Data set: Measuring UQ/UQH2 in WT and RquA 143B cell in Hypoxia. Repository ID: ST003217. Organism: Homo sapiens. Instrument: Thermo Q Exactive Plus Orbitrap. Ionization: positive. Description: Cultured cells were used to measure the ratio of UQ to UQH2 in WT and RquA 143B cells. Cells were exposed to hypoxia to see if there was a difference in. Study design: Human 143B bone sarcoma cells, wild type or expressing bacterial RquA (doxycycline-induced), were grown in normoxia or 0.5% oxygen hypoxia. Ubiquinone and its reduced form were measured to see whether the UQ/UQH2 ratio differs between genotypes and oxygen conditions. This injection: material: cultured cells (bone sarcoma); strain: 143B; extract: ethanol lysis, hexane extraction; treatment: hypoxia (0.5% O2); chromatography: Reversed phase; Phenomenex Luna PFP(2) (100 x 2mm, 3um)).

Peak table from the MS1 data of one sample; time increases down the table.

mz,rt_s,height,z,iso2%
827.584,261,5.1e4,-,-
660.667,261,5.0e4,-,-
612.164,261,4.5e4,1,47
646.625,261,4.0e4,-,-
777.587,261,1.5e5,-,-
973.712,261,1.4e5,-,-
602.612,261,4.8e4,1,-
644.634,261,4.0e4,-,-
974.737,261,1.1e5,-,-
797.636,261,8.2e4,-,-
641.644,261,6.2e4,-,-
828.098,261,4.8e4,1,-
628.634,262,1.8e5,1,-
795.524,262,1.7e5,-,-
626.625,262,1.3e5,-,-
725.553,262,1.1e5,1,19
606.616,262,4.8e4,-,-
817.646,262,4.8e4,-,-
851.682,262,4.4e4,-,-
638.627,262,4.2e4,-,-
603.526,262,4.1e4,-,-
711.437,262,1.1e5,-,-
951.675,262,9.0e4,2,-
684.542,262,5.0e4,-,-
818.646,262,1.2e5,1,-
635.522,262,5.7e4,1,-
870.688,262,5.4e4,-,-
835.617,262,1.1e5,2,-
751.567,262,1.3e5,-,-
929.663,262,6.9e4,2,-
839.615,262,6.1e4,-,-
765.516,262,4.7e4,-,-
813.617,263,7.2e4,-,-
832.589,263,5.9e4,-,-
849.687,263,4.5e4,-,-
831.587,263,4.3e4,-,-
678.493,263,3.4e4,-,-
841.615,263,1.8e5,1,23
705.579,263,8.6e4,-,-
791.637,263,5.7e4,-,-
750.635,263,4.1e4,-,-
704.567,263,1.5e5,-,-
834.597,263,1.3e5,-,-
764.503,263,9.2e4,-,-
955.749,263,5.1e4,1,30
606.631,263,5.1e4,-,-
623.385,264,3.6e4,1,-
907.650,264,5.8e4,2,-
627.418,264,1.7e5,1,-
885.635,264,5.6e4,2,-
865.148,264,5.0e4,1,-
710.448,265,4.3e4,-,-
711.442,265,4.1e4,1,-
864.126,265,4.1e4,-,-
726.473,265,4.7e4,1,-
863.656,265,8.2e4,-,-
617.645,265,5.0e4,-,-
804.582,265,3.7e4,-,-
649.398,266,1.4e5,1,-
694.455,266,6.6e4,-,-
695.453,266,4.8e4,-,-
611.601,266,9.4e4,-,-
629.553,266,5.5e4,-,-
722.496,266,4.4e4,-,-
883.770,266,4.0e4,-,-
628.537,266,3.6e4,-,-
924.735,266,3.6e4,-,-
663.453,266,1.3e5,1,-
855.746,266,8.2e4,-,-
653.546,266,6.5e4,-,-
737.625,266,3.7e4,-,-
654.558,266,4.2e4,-,-
793.560,266,1.6e5,-,-
709.540,266,1.0e5,1,-
877.702,266,4.5e4,-,-
607.488,266,4.5e4,-,-
671.386,266,3.9e4,-,-
764.618,266,1.6e5,-,-
677.498,266,5.1e4,-,-
686.591,266,4.8e4,-,-
635.527,266,1.1e5,-,-
832.925,266,8.5e4,-,-
739.841,266,6.6e4,-,-
684.559,266,4.7e4,-,-
632.521,266,4.4e4,-,-
609.325,266,3.5e4,-,-
664.566,267,1.5e5,1,-
830.678,267,1.2e5,-,-
737.542,267,8.5e4,-,-
884.610,267,4.9e4,-,-
621.543,267,4.6e4,-,-
636.520,267,4.2e4,-,-
602.444,267,3.5e4,-,-
624.562,267,1.7e5,-,-
867.662,267,1.4e5,-,-
725.554,267,1.1e5,-,-
738.516,267,8.7e4,-,-
832.990,267,8.7e4,-,-
625.576,267,7.8e4,-,-
635.652,267,5.7e4,-,-
757.545,267,1.7e5,-,-
616.629,267,1.4e5,-,-
921.728,267,1.0e5,-,-
606.613,267,9.5e4,-,-
694.559,267,6.9e4,-,-
788.911,267,6.6e4,-,-
976.762,267,6.0e4,-,-
788.863,267,4.9e4,-,-
945.710,267,4.7e4,-,-
601.435,267,1.5e5,-,-
623.618,267,1.3e5,-,-
717.566,267,8.3e4,-,-
626.617,267,7.1e4,-,-
726.544,267,5.4e4,-,-
646.627,267,4.5e4,-,-
681.490,267,4.5e4,-,-
768.681,267,1.2e5,-,-
832.334,267,8.6e4,-,-
639.511,267,5.3e4,-,-
672.594,267,5.1e4,-,-
872.705,267,1.3e5,-,-
875.673,267,5.0e4,-,-
830.687,267,1.2e5,-,-
659.613,267,8.2e4,-,-
615.404,267,8.1e4,1,-
897.713,268,1.5e5,-,-
723.554,268,1.1e5,1,-
637.480,268,8.3e4,-,-
890.674,268,1.6e5,-,-
889.693,268,1.5e5,-,-
724.539,268,7.5e4,-,-
968.705,268,7.2e4,-,-
954.724,268,7.1e4,1,-
714.515,268,7.0e4,-,-
891.706,268,1.6e5,-,-
738.506,268,1.4e5,-,-
947.725,268,1.3e5,1,-
722.587,268,1.3e5,-,-
873.703,268,9.2e4,-,-
877.709,268,8.1e4,-,-
874.663,268,8.1e4,-,-
970.701,268,8.0e4,-,-
861.667,268,8.0e4,-,-
605.533,268,7.6e4,-,-
944.705,268,7.2e4,-,-
688.610,268,6.6e4,-,-
611.601,268,6.0e4,-,-
615.493,268,5.8e4,1,-
607.562,268,5.6e4,-,-
644.634,268,4.0e4,-,-
600.611,268,1.0e5,-,-
702.544,268,9.1e4,-,-
970.715,268,6.6e4,-,-
656.642,268,6.2e4,-,-
726.555,268,5.7e4,-,-
639.388,268,4.5e4,-,-
665.628,268,4.5e4,-,-
829.680,268,1.6e5,-,-
973.743,268,1.4e5,-,-
629.633,268,7.1e4,-,-
697.563,268,5.9e4,-,-
638.619,268,3.5e4,-,-
652.658,268,1.6e5,-,-
606.554,268,1.1e5,-,-
898.723,268,6.5e4,-,-
982.722,268,5.3e4,-,-
659.523,268,1.3e5,-,-
730.569,268,1.1e5,-,-
884.609,268,5.8e4,-,-
919.702,268,6.9e4,-,-
678.512,268,8.5e4,-,-
969.700,268,5.7e4,-,-
653.655,269,4.2e4,-,-
946.719,269,1.7e5,-,-
891.694,269,1.0e5,-,-
831.684,269,9.8e4,-,-
880.703,269,7.9e4,-,-
879.708,269,7.6e4,-,-
856.706,269,6.2e4,-,-
657.512,269,7.9e4,-,-
666.500,269,4.6e4,-,-
685.559,269,1.7e5,-,-
885.635,269,1.4e5,1,-
956.731,269,1.1e5,-,-
873.694,269,1.0e5,-,-
832.924,269,7.3e4,-,-
601.524,269,5.9e4,-,-
611.433,269,3.6e4,-,-
723.592,269,3.5e4,-,-
868.684,269,1.4e5,-,-
668.528,269,1.3e5,-,-
861.685,269,1.1e5,-,-
916.678,269,1.1e5,-,-
669.543,269,9.7e4,-,-
658.650,269,8.6e4,-,-
726.544,269,5.1e4,-,-
645.631,269,3.8e4,-,-
878.708,269,1.3e5,-,-
918.690,269,1.1e5,-,-
831.698,269,1.5e5,-,-
678.504,269,7.7e4,-,-
723.579,269,6.1e4,-,-
954.718,269,5.8e4,-,-
629.549,269,5.4e4,-,-
960.746,269,4.7e4,-,-
767.557,269,1.7e5,-,-
617.512,269,1.4e5,1,-
888.651,269,1.0e5,-,-
731.565,269,6.2e4,-,-
614.483,269,4.9e4,-,-
627.533,269,3.8e4,-,-
649.531,270,1.0e5,-,-
876.675,270,8.3e4,-,-
701.586,270,3.8e4,-,-
976.768,270,1.0e5,-,-
970.715,270,5.2e4,-,-
841.652,270,1.4e5,-,-
613.479,270,1.4e5,-,-
743.576,270,1.2e5,-,-
671.549,270,3.5e4,-,-
737.565,270,1.0e5,-,-
760.302,270,7.6e4,-,-
653.449,270,6.0e4,-,-
856.584,270,5.9e4,-,-
635.651,270,4.9e4,-,-
606.544,270,4.4e4,-,-
668.653,270,1.2e5,-,-
764.629,270,1.2e5,-,-
861.696,270,1.1e5,-,-
893.694,270,9.5e4,-,-
876.665,270,8.5e4,-,-
917.696,270,5.8e4,-,-
683.525,270,5.1e4,-,-
642.655,270,4.6e4,-,-
726.559,270,4.5e4,-,-
959.770,270,3.9e4,-,-
662.648,270,3.7e4,-,-
717.558,270,1.2e5,-,-
711.549,270,7.4e4,-,-
697.570,270,6.2e4,-,-
751.541,270,4.6e4,-,-
630.386,270,9.1e4,-,-
653.437,270,8.8e4,-,-
957.735,270,7.6e4,1,-
667.642,270,6.0e4,-,-
602.618,270,4.1e4,-,-
644.607,270,1.6e5,1,-
919.696,270,6.6e4,-,-
889.677,270,6.3e4,-,-
945.710,270,4.1e4,-,-
670.408,270,4.1e4,-,-
983.715,270,4.0e4,-,-
830.568,271,1.3e5,-,-
635.537,271,6.4e4,-,-
648.527,271,3.9e4,-,-
621.538,271,1.2e5,1,-
643.516,271,1.1e5,-,-
608.510,271,1.1e5,-,-
727.572,271,7.1e4,-,-
702.597,271,7.0e4,-,-
644.505,271,7.0e4,-,-
636.631,271,5.1e4,1,-
695.560,271,1.6e5,-,-
603.540,271,1.6e5,-,-
729.522,271,1.2e5,-,-
655.574,271,1.1e5,1,-
700.568,271,9.6e4,1,-
664.628,271,9.3e4,1,-
730.564,271,8.0e4,-,-
649.445,271,5.8e4,-,-
968.718,271,5.8e4,-,-
625.426,271,5.6e4,-,-
645.514,271,5.3e4,1,82
669.653,271,5.2e4,-,-
942.707,271,3.9e4,-,-
699.552,271,1.5e5,-,-
690.638,271,1.4e5,1,-
618.617,271,1.3e5,1,24
647.630,271,9.0e4,-,-
895.701,271,8.5e4,-,-
696.573,271,7.5e4,-,-
654.562,271,6.7e4,-,-
677.512,271,4.9e4,-,-
674.516,271,4.8e4,-,-
654.467,271,4.6e4,-,-
620.530,271,4.6e4,-,-
698.572,271,4.0e4,-,-
672.598,271,3.9e4,-,-
780.673,271,1.5e5,-,-
628.632,271,1.4e5,1,-
919.710,271,7.1e4,-,-
731.556,271,6.3e4,-,-
650.448,271,4.6e4,-,-
670.616,271,4.5e4,1,-
673.503,271,1.1e5,-,-
654.577,271,8.0e4,-,-
670.630,271,5.4e4,-,-
614.450,271,4.1e4,-,-
664.454,271,1.0e5,-,-
711.565,271,7.4e4,-,-
643.528,272,1.1e5,-,-
737.569,272,8.0e4,-,-
635.534,272,7.5e4,-,-
655.470,272,5.9e4,-,-
869.678,272,5.8e4,-,-
605.528,272,5.0e4,-,-
638.633,272,3.8e4,-,-
617.634,272,3.8e4,-,-
604.513,272,7.3e4,-,-
627.628,272,4.9e4,-,-
873.693,272,4.4e4,-,-
777.539,272,4.2e4,-,-
641.649,272,3.5e4,-,-
658.663,272,4.6e4,-,-
604.518,272,7.4e4,-,-
933.514,272,5.0e4,-,-
625.442,272,8.0e4,-,-
764.657,272,7.2e4,-,-
634.534,272,1.1e5,-,-
614.546,272,1.1e5,-,-
724.504,272,7.9e4,-,-
701.430,272,7.4e4,1,-
680.460,272,5.9e4,-,-
623.388,272,5.4e4,-,-
601.592,272,5.2e4,-,-
696.467,272,4.9e4,-,-
626.453,272,4.2e4,-,-
679.438,273,8.5e4,-,-
760.470,273,4.3e4,-,-
637.537,273,3.9e4,-,-
618.585,273,1.3e5,-,-
661.438,273,1.1e5,1,-
611.606,273,1.0e5,-,-
621.406,273,3.7e4,-,-
640.561,273,8.5e4,1,-
764.636,273,6.4e4,-,-
961.800,273,4.8e4,1,-
601.603,273,4.4e4,-,-
600.584,273,1.2e5,-,-
609.588,273,9.6e4,-,-
627.614,273,7.4e4,-,-
620.606,273,6.5e4,1,-
642.654,273,5.4e4,1,-
619.606,273,5.4e4,-,-
638.628,273,4.3e4,-,-
939.839,273,3.7e4,1,-
645.603,273,1.0e5,-,-
664.465,273,9.1e4,-,-
669.441,274,1.1e5,1,14
635.523,274,3.5e4,-,-
686.605,274,6.3e4,-,-
821.635,274,1.7e5,-,-
662.593,274,7.5e4,1,-
602.614,274,4.0e4,-,-
652.615,274,3.7e4,-,-
670.622,274,4.4e4,-,-
635.661,274,3.6e4,-,-
611.615,275,5.6e4,-,-
805.585,275,4.9e4,-,-
622.504,275,1.6e5,1,14
826.688,275,6.9e4,-,-
609.508,275,5.4e4,-,-
650.524,275,4.5e4,-,-
843.664,275,3.8e4,-,-
689.614,275,3.5e4,-,-
804.571,275,9.3e4,1,-
705.599,275,8.5e4,-,-
616.495,275,6.0e4,-,-
629.637,275,5.9e4,-,-
643.433,275,5.9e4,1,-
624.609,275,5.5e4,-,-
722.617,275,4.6e4,-,-
638.639,275,3.6e4,-,-
692.551,275,1.4e5,1,17
658.653,275,9.5e4,1,-
738.510,275,4.1e4,-,-
872.692,275,3.6e4,-,-
615.495,275,1.4e5,-,-
641.508,275,9.3e4,1,-
686.576,275,8.5e4,1,-
760.207,275,3.5e4,-,-
603.527,276,3.9e4,-,-
636.550,276,6.1e4,1,-
618.620,276,4.6e4,-,-
650.643,276,1.5e5,-,-
610.608,276,1.4e5,-,-
837.681,276,1.1e5,-,-
662.579,276,4.2e4,-,-
660.672,276,4.1e4,-,-
679.444,276,1.4e5,-,-
601.561,277,8.9e4,-,-
862.622,277,6.9e4,-,-
651.649,277,6.7e4,-,-
801.647,277,5.3e4,-,-
620.598,277,3.5e4,-,-
618.555,277,8.2e4,-,-
696.472,277,8.3e4,1,-
724.508,277,1.8e5,-,-
644.577,277,5.5e4,1,-
625.476,278,4.7e4,1,-
